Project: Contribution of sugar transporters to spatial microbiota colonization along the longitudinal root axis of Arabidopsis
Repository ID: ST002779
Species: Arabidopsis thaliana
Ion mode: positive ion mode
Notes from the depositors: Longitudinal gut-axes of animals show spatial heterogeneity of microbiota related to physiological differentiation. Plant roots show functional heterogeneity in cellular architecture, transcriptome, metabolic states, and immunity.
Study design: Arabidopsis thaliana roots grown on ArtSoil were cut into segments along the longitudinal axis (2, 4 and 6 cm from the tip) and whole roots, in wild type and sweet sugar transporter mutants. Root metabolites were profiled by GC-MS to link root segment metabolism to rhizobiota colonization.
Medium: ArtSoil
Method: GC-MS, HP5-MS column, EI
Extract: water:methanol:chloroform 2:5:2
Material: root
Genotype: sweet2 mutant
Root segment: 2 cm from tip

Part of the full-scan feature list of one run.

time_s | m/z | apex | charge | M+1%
1171 | 246.1 | 6.2e3 | 1 | 25
1171 | 232.1 | 5.0e3 | - | -
1171 | 219.0 | 2.7e3 | - | -
1171 | 355.1 | 2.7e3 | 1 | 37
1171 | 273.1 | 1.9e3 | - | -
1171 | 260.0 | 1.8e3 | - | -
1171 | 142.0 | 1.7e3 | - | -
1171 | 345.2 | 3.1e3 | - | -
1171 | 128.0 | 2.8e3 | - | -
1171 | 295.0 | 2.7e3 | - | -
1171 | 373.1 | 1.8e3 | - | -
1175 | 397.3 | 2.5e3 | 1 | 27
1175 | 132.0 | 3.2e3 | - | -
1180 | 204.1 | 6.0e3 | - | -
1185 | 221.0 | 2.1e3 | - | -
1186 | 129.0 | 6.7e3 | - | -
1197 | 117.0 | 1.4e4 | 1 | 13
1197 | 230.1 | 1.3e4 | - | -
1197 | 155.0 | 6.4e3 | - | -
1197 | 215.1 | 5.0e3 | - | -
1197 | 247.1 | 4.1e3 | 1 | 26
1197 | 232.1 | 3.0e3 | - | -
1197 | 190.0 | 3.0e3 | - | -
1197 | 263.0 | 2.5e3 | - | -
1197 | 183.0 | 2.4e3 | - | -
1197 | 89.0 | 2.4e3 | - | -
1197 | 156.0 | 2.4e3 | - | -
1197 | 317.1 | 2.4e3 | - | -
1197 | 113.0 | 2.4e3 | - | -
1197 | 109.0 | 2.4e3 | - | -
1197 | 102.0 | 2.0e3 | - | -
1197 | 436.2 | 1.9e3 | - | -
1197 | 151.0 | 1.9e3 | - | -
1197 | 292.1 | 1.7e3 | - | -
1197 | 187.0 | 1.6e3 | - | -
1197 | 303.1 | 1.6e3 | - | -
1198 | 331.1 | 1.5e4 | 1 | 36
1198 | 189.1 | 1.2e4 | - | -
1198 | 320.1 | 1.1e4 | - | -
1198 | 229.1 | 9.7e3 | - | -
1198 | 257.1 | 9.4e3 | 1 | 26
1198 | 157.0 | 9.0e3 | 1 | 16
1198 | 231.1 | 8.8e3 | - | -
1198 | 206.1 | 8.5e3 | - | -
1198 | 305.1 | 6.7e3 | - | -
1198 | 143.0 | 6.6e3 | 1 | 14
1198 | 203.0 | 5.9e3 | - | -
1198 | 345.1 | 5.7e3 | 1 | 34
1198 | 259.1 | 5.3e3 | - | -
1198 | 321.1 | 5.0e3 | 1 | 28
1198 | 291.1 | 4.7e3 | - | -
1198 | 177.0 | 4.4e3 | - | -
1198 | 293.1 | 4.1e3 | - | -
1198 | 450.2 | 4.1e3 | - | -
1198 | 347.1 | 4.0e3 | - | -
1198 | 87.0 | 3.9e3 | - | -
1198 | 132.0 | 3.5e3 | - | -
1198 | 306.1 | 3.3e3 | - | -
1198 | 241.1 | 3.3e3 | - | -
1198 | 101.0 | 3.1e3 | - | -
1198 | 435.1 | 3.1e3 | - | -
1198 | 233.1 | 3.1e3 | - | -
1198 | 81.0 | 2.9e3 | - | -
1198 | 161.0 | 2.7e3 | - | -
1198 | 116.0 | 2.5e3 | - | -
1198 | 227.0 | 2.4e3 | - | -
1198 | 318.1 | 2.2e3 | - | -
1198 | 307.1 | 2.1e3 | - | -
1198 | 260.0 | 2.1e3 | - | -
1198 | 427.1 | 2.1e3 | - | -
1198 | 474.0 | 2.1e3 | - | -
1198 | 386.9 | 2.1e3 | - | -
1198 | 142.0 | 2.1e3 | - | -
1198 | 199.0 | 2.0e3 | - | -
1198 | 178.9 | 1.7e3 | - | -
1198 | 397.0 | 1.7e3 | - | -
1198 | 405.0 | 1.7e3 | 1 | 43
1198 | 153.0 | 1.6e3 | - | -
1198 | 348.1 | 1.6e3 | - | -
1198 | 323.9 | 1.6e3 | - | -
1198 | 399.0 | 1.3e4 | - | -
1198 | 339.0 | 1.3e4 | 1 | 37
1198 | 145.1 | 1.2e4 | - | -
1198 | 461.0 | 1.1e4 | 1 | 42
1198 | 475.0 | 1.0e4 | 1 | 45
1198 | 413.1 | 7.4e3 | 1 | 45
1198 | 459.0 | 6.4e3 | 1 | 42
1198 | 535.0 | 6.2e3 | 1 | 47
1198 | 400.0 | 6.1e3 | - | -
1198 | 280.1 | 6.0e3 | - | -
1198 | 385.0 | 5.2e3 | 1 | 36
1198 | 353.1 | 5.2e3 | - | -
1198 | 248.9 | 4.9e3 | - | -
1198 | 250.9 | 4.2e3 | - | -
1198 | 578.2 | 4.1e3 | - | -
1198 | 473.0 | 4.0e3 | - | -
1198 | 163.0 | 4.0e3 | - | -
1198 | 491.0 | 4.0e3 | 1 | 38
1198 | 285.0 | 3.9e3 | 1 | 18
1198 | 323.0 | 3.9e3 | - | -
1198 | 463.0 | 3.6e3 | 1 | 42
1198 | 563.1 | 3.4e3 | 1 | 46
1198 | 579.2 | 3.4e3 | 1 | 41
1198 | 533.0 | 3.3e3 | 1 | 49
1198 | 477.0 | 3.2e3 | 1 | 39
1198 | 235.1 | 3.2e3 | - | -
1198 | 487.1 | 3.2e3 | - | -
1198 | 175.0 | 2.4e3 | - | -
1198 | 225.0 | 2.4e3 | - | -
1198 | 382.9 | 2.4e3 | - | -
1198 | 141.0 | 2.4e3 | - | -
1198 | 255.0 | 2.3e3 | - | -
1198 | 270.0 | 2.2e3 | - | -
1198 | 310.9 | 2.1e3 | - | -
1198 | 201.0 | 1.8e3 | - | -
1198 | 373.1 | 1.8e3 | - | -
1198 | 251.9 | 1.6e3 | - | -
1198 | 177.9 | 1.6e3 | - | -
1198 | 99.0 | 1.5e3 | - | -
1198 | 489.1 | 1.0e4 | 1 | 52
1198 | 577.2 | 6.5e3 | - | -
1198 | 443.1 | 2.6e3 | 1 | 45
1198 | 549.0 | 2.5e3 | 1 | 46
1198 | 537.0 | 2.3e3 | 1 | 37
1198 | 299.0 | 1.9e3 | 1 | 29
1198 | 488.1 | 1.9e3 | - | -
1198 | 519.0 | 1.8e3 | - | -
1198 | 173.0 | 1.9e3 | - | -
1199 | 197.0 | 4.3e3 | - | -
1201 | 83.1 | 3.4e3 | - | -
1201 | 95.0 | 2.7e3 | - | -
1201 | 98.0 | 2.6e3 | - | -
1201 | 109.0 | 2.0e3 | - | -
1201 | 112.0 | 1.9e3 | - | -
1201 | 201.1 | 7.0e3 | 1 | 22
1201 | 313.2 | 6.2e3 | 1 | 25
1201 | 329.2 | 4.5e3 | 1 | 29
1201 | 213.1 | 3.7e3 | 1 | 25
1201 | 97.0 | 3.6e3 | - | -
1201 | 111.0 | 3.5e3 | - | -
1201 | 247.1 | 3.2e3 | 1 | 25
1201 | 159.0 | 2.3e3 | - | -
1201 | 139.0 | 2.0e3 | - | -
1201 | 82.0 | 1.7e3 | - | -
1201 | 84.0 | 2.0e3 | - | -
1201 | 123.1 | 1.6e3 | - | -
1206 | 313.2 | 8.4e3 | - | -
1206 | 213.1 | 4.6e3 | 1 | 19
1206 | 143.0 | 3.6e3 | 1 | 18
1206 | 70.0 | 3.3e3 | - | -
1206 | 91.0 | 3.0e3 | - | -
1206 | 169.0 | 2.9e3 | - | -
1206 | 81.0 | 2.7e3 | - | -
1206 | 172.0 | 2.3e3 | - | -
1206 | 171.0 | 1.9e3 | - | -
1206 | 201.1 | 1.1e4 | 1 | 19
1206 | 117.0 | 6.9e3 | - | -
1206 | 329.2 | 6.9e3 | 1 | 32
1206 | 71.1 | 5.6e3 | - | -
1206 | 97.1 | 4.8e3 | - | -
1206 | 145.0 | 4.2e3 | - | -
1206 | 98.1 | 4.1e3 | - | -
1206 | 159.1 | 3.9e3 | 1 | 20
1206 | 113.1 | 3.2e3 | - | -
1206 | 157.0 | 3.0e3 | - | -
1206 | 231.1 | 2.9e3 | - | -
1206 | 139.1 | 2.9e3 | - | -
1206 | 229.1 | 2.7e3 | - | -
1206 | 82.0 | 2.7e3 | - | -
1206 | 215.1 | 2.3e3 | - | -
1206 | 228.1 | 2.2e3 | - | -
1206 | 123.1 | 1.8e3 | - | -
1206 | 129.0 | 7.9e3 | - | -
1206 | 83.0 | 5.5e3 | - | -
1206 | 132.0 | 4.9e3 | - | -
1206 | 85.1 | 4.9e3 | - | -
1206 | 247.1 | 4.1e3 | 1 | 24
1206 | 95.1 | 3.9e3 | - | -
1206 | 297.2 | 2.6e3 | 1 | 34
1206 | 469.3 | 2.1e3 | 1 | 48
1206 | 170.0 | 1.6e3 | - | -
1206 | 204.1 | 1.3e4 | - | -
1206 | 111.1 | 7.0e3 | - | -
1206 | 112.1 | 3.2e3 | - | -
1206 | 173.0 | 2.7e3 | - | -
1206 | 99.1 | 2.7e3 | - | -
1206 | 246.1 | 2.6e3 | - | -
1206 | 109.0 | 2.3e3 | - | -
1206 | 314.2 | 2.1e3 | - | -
1206 | 238.1 | 1.6e3 | - | -
1206 | 206.1 | 1.6e3 | - | -
1207 | 185.1 | 5.8e3 | 1 | 23
1207 | 156.0 | 3.3e3 | - | -
1207 | 361.1 | 3.0e3 | - | -
1207 | 84.0 | 2.9e3 | - | -
1207 | 367.3 | 2.4e3 | 1 | 31
1207 | 72.0 | 2.2e3 | - | -
1207 | 296.2 | 1.9e3 | - | -
1207 | 421.1 | 1.7e3 | 1 | 30
1207 | 386.2 | 2.2e3 | - | -
1208 | 363.1 | 1.6e3 | 1 | 25
1220 | 221.0 | 4.7e3 | 1 | 25
1220 | 295.1 | 2.8e3 | 1 | 29
1220 | 369.1 | 1.7e3 | 1 | 32
1227 | 399.2 | 2.2e3 | 1 | 37
1227 | 377.0 | 2.1e3 | 1 | 40
1228 | 314.9 | 1.6e3 | - | -
1231 | 242.0 | 1.7e3 | - | -
1232 | 157.0 | 2.0e3 | - | -
1232 | 218.0 | 9.8e3 | - | -
1232 | 373.0 | 7.1e3 | 1 | 35
1232 | 389.0 | 6.8e3 | - | -
1232 | 179.0 | 5.3e3 | - | -
1232 | 466.1 | 4.9e3 | - | -
1232 | 529.1 | 4.9e3 | 1 | 49
1232 | 467.1 | 4.4e3 | - | -
1232 | 218.8 | 3.4e3 | - | -
1232 | 375.0 | 2.7e3 | 1 | 37
1232 | 195.0 | 1.6e3 | - | -
1232 | 179.9 | 1.6e3 | - | -
1232 | 451.1 | 1.4e4 | 1 | 43
1232 | 156.0 | 4.7e3 | - | -
1232 | 390.0 | 4.6e3 | - | -
1232 | 187.1 | 2.6e3 | - | -
1232 | 468.1 | 2.5e3 | 1 | 42
1232 | 391.0 | 2.2e3 | 1 | 35
1232 | 315.0 | 2.2e3 | 1 | 33
1232 | 313.0 | 2.1e3 | - | -
1232 | 311.0 | 2.1e3 | - | -
1234 | 202.0 | 2.8e3 | - | -
1234 | 112.1 | 1.2e4 | - | -
1234 | 70.1 | 1.1e4 | - | -
1234 | 83.1 | 6.4e3 | - | -
1234 | 113.1 | 6.4e3 | 1 | 13
1234 | 84.1 | 5.0e3 | - | -
1234 | 98.0 | 4.7e3 | - | -
1234 | 166.0 | 2.5e3 | - | -
1234 | 82.0 | 2.4e3 | - | -
1234 | 158.1 | 2.3e3 | - | -
1234 | 111.0 | 2.0e3 | - | -
1234 | 121.0 | 1.9e3 | - | -
1235 | 71.1 | 1.1e4 | - | -
1235 | 97.0 | 4.5e3 | - | -
1235 | 143.0 | 4.2e3 | - | -
1235 | 203.1 | 3.4e3 | - | -
1235 | 139.0 | 3.3e3 | - | -
1235 | 184.1 | 2.2e3 | - | -
1235 | 169.0 | 2.1e3 | - | -
1235 | 297.2 | 4.0e3 | 1 | 24
1235 | 125.1 | 2.6e3 | - | -
1235 | 128.0 | 1.6e3 | - | -
1235 | 361.2 | 9.7e3 | 1 | 34
1235 | 161.0 | 1.9e3 | 1 | 16
1235 | 116.0 | 2.0e3 | - | -
1235 | 271.0 | 1.5e3 | - | -
1240 | 129.0 | 4.0e3 | - | -
1240 | 169.0 | 3.1e3 | - | -
1240 | 494.2 | 2.4e3 | 1 | 36
1240 | 217.1 | 1.3e4 | 1 | 27
1240 | 271.1 | 2.8e3 | 1 | 27
1240 | 243.1 | 2.5e3 | - | -
1240 | 333.1 | 2.4e3 | - | -
1240 | 189.0 | 2.0e3 | - | -
1240 | 319.1 | 1.8e3 | - | -
1243 | 132.0 | 3.9e3 | - | -
1243 | 425.4 | 2.8e3 | 1 | 35
1243 | 117.0 | 5.8e3 | - | -
1243 | 361.1 | 4.9e3 | - | -
1243 | 362.1 | 2.0e3 | - | -
1244 | 145.1 | 9.9e3 | - | -
1244 | 353.1 | 5.3e3 | - | -
1244 | 250.9 | 4.1e3 | 1 | 28
1244 | 162.9 | 2.7e3 | - | -
1244 | 189.0 | 2.0e3 | - | -
1244 | 205.0 | 1.5e4 | - | -
1244 | 191.0 | 1.5e4 | - | -
1244 | 399.0 | 1.3e4 | 1 | 42
1244 | 461.0 | 1.0e4 | 1 | 42
1244 | 280.1 | 6.8e3 | - | -
1244 | 413.1 | 6.7e3 | - | -
1244 | 206.1 | 6.2e3 | - | -
1244 | 193.0 | 6.1e3 | 1 | 22
1244 | 248.9 | 4.6e3 | 1 | 23
1244 | 219.1 | 4.5e3 | - | -
1244 | 487.1 | 3.9e3 | 1 | 50
1244 | 384.9 | 3.8e3 | - | -
1244 | 533.0 | 3.3e3 | 1 | 50
1244 | 87.0 | 3.2e3 | - | -
1244 | 443.1 | 3.1e3 | - | -
1244 | 285.0 | 3.1e3 | 1 | 17
1244 | 477.0 | 2.9e3 | 1 | 47
1244 | 473.0 | 2.9e3 | - | -
1244 | 563.1 | 2.9e3 | - | -
1244 | 579.2 | 2.4e3 | 1 | 38
1244 | 263.0 | 2.2e3 | - | -
1244 | 161.0 | 2.0e3 | - | -
1244 | 386.9 | 2.0e3 | 1 | 38
1244 | 345.0 | 1.9e3 | - | -
1244 | 154.9 | 1.7e3 | - | -
1245 | 339.0 | 1.3e4 | 1 | 35
1245 | 489.1 | 1.0e4 | 1 | 48
1245 | 475.0 | 9.4e3 | 1 | 46
1245 | 458.9 | 6.1e3 | 1 | 42
1245 | 535.0 | 5.2e3 | 1 | 54
1245 | 577.2 | 4.8e3 | - | -
1245 | 192.0 | 4.0e3 | - | -
1245 | 414.1 | 3.3e3 | - | -
1245 | 323.0 | 3.2e3 | - | -
1245 | 578.2 | 3.1e3 | - | -
1245 | 463.0 | 3.0e3 | 1 | 31
1245 | 235.0 | 3.0e3 | - | -
1245 | 537.0 | 2.6e3 | 1 | 27
1245 | 299.0 | 1.9e3 | - | -
1245 | 382.9 | 1.8e3 | - | -
1245 | 156.0 | 1.8e3 | - | -
1245 | 564.1 | 1.8e3 | 1 | 57
1245 | 179.0 | 1.8e3 | - | -
1245 | 385.9 | 1.8e3 | - | -
1245 | 225.0 | 1.8e3 | 1 | 16
1245 | 444.0 | 1.7e3 | - | -
1245 | 474.0 | 1.6e3 | - | -
1245 | 310.9 | 1.6e3 | - | -
1245 | 531.3 | 1.6e3 | 1 | 41
1245 | 549.1 | 2.1e3 | - | -
1245 | 427.1 | 2.0e3 | - | -
1246 | 318.1 | 1.6e3 | - | -
1251 | 362.1 | 2.0e3 | 1 | 38
1251 | 204.1 | 6.8e3 | - | -
1251 | 361.1 | 4.4e3 | - | -
1255 | 315.0 | 1.7e3 | - | -
1256 | 169.0 | 4.4e3 | 1 | 18
1256 | 243.0 | 2.1e3 | - | -
1256 | 196.0 | 2.3e3 | - | -
1256 | 271.0 | 2.1e3 | 1 | 31
1256 | 361.2 | 9.7e3 | 1 | 37
1259 | 187.0 | 4.0e3 | - | -
1259 | 218.1 | 3.7e3 | - | -
1259 | 156.9 | 1.7e3 | - | -
1259 | 451.1 | 1.2e4 | 1 | 38
1259 | 373.0 | 5.6e3 | 1 | 35
1259 | 389.0 | 5.0e3 | - | -
1259 | 467.1 | 4.1e3 | - | -
1259 | 156.0 | 4.9e3 | - | -
1259 | 529.1 | 4.8e3 | 1 | 53
1259 | 179.0 | 2.7e3 | - | -
1259 | 390.0 | 2.6e3 | - | -
1259 | 468.1 | 2.2e3 | 1 | 48
1259 | 374.9 | 1.8e3 | 1 | 23
1260 | 361.1 | 2.0e3 | - | -
1263 | 205.0 | 3.0e3 | - | -
1263 | 204.1 | 8.6e3 | - | -
1263 | 197.0 | 7.2e3 | 1 | 22
1263 | 135.0 | 5.6e3 | - | -
1263 | 216.0 | 1.6e3 | - | -
1263 | 259.1 | 2.5e3 | - | -
1263 | 299.0 | 2.4e3 | - | -
1263 | 315.0 | 2.3e3 | 1 | 31
1263 | 169.0 | 2.2e3 | - | -
1266 | 369.1 | 1.6e3 | - | -
1266 | 221.1 | 4.5e3 | - | -
1266 | 295.1 | 2.2e3 | - | -
1267 | 229.1 | 2.8e3 | - | -
1267 | 82.1 | 2.6e3 | - | -
1267 | 228.1 | 2.1e3 | - | -
1267 | 154.0 | 2.0e3 | - | -
1267 | 497.4 | 2.0e3 | 1 | 37
1267 | 201.2 | 1.2e4 | 1 | 21
1267 | 341.2 | 9.5e3 | 1 | 26
1267 | 357.3 | 6.7e3 | 1 | 33
1267 | 129.0 | 6.5e3 | - | -
1267 | 117.0 | 6.5e3 | - | -
1267 | 111.1 | 6.1e3 | - | -
1267 | 71.1 | 6.1e3 | - | -
1267 | 213.1 | 5.8e3 | 1 | 21
1267 | 247.1 | 5.6e3 | 1 | 25
1267 | 98.0 | 4.5e3 | - | -
1267 | 159.1 | 4.0e3 | 1 | 19
1267 | 95.1 | 4.0e3 | - | -
1267 | 70.0 | 3.7e3 | - | -
1267 | 112.1 | 3.5e3 | - | -
1267 | 109.1 | 3.2e3 | - | -
1267 | 84.0 | 3.1e3 | - | -
1267 | 156.0 | 2.7e3 | - | -
1267 | 246.1 | 2.7e3 | - | -
1267 | 123.0 | 2.6e3 | - | -
1267 | 215.1 | 2.4e3 | - | -
1267 | 325.2 | 2.2e3 | - | -
1267 | 99.0 | 2.2e3 | - | -
1267 | 170.1 | 2.1e3 | - | -
1267 | 173.0 | 2.0e3 | - | -
1267 | 288.1 | 1.9e3 | 1 | 18
1267 | 231.1 | 1.8e3 | - | -
1267 | 97.1 | 6.1e3 | - | -
1267 | 83.1 | 5.8e3 | - | -
1267 | 145.0 | 4.8e3 | - | -
1267 | 139.1 | 3.6e3 | - | -
1267 | 143.0 | 3.4e3 | - | -
1267 | 132.0 | 3.3e3 | - | -
1267 | 157.0 | 2.6e3 | - | -
1267 | 172.0 | 2.0e3 | - | -
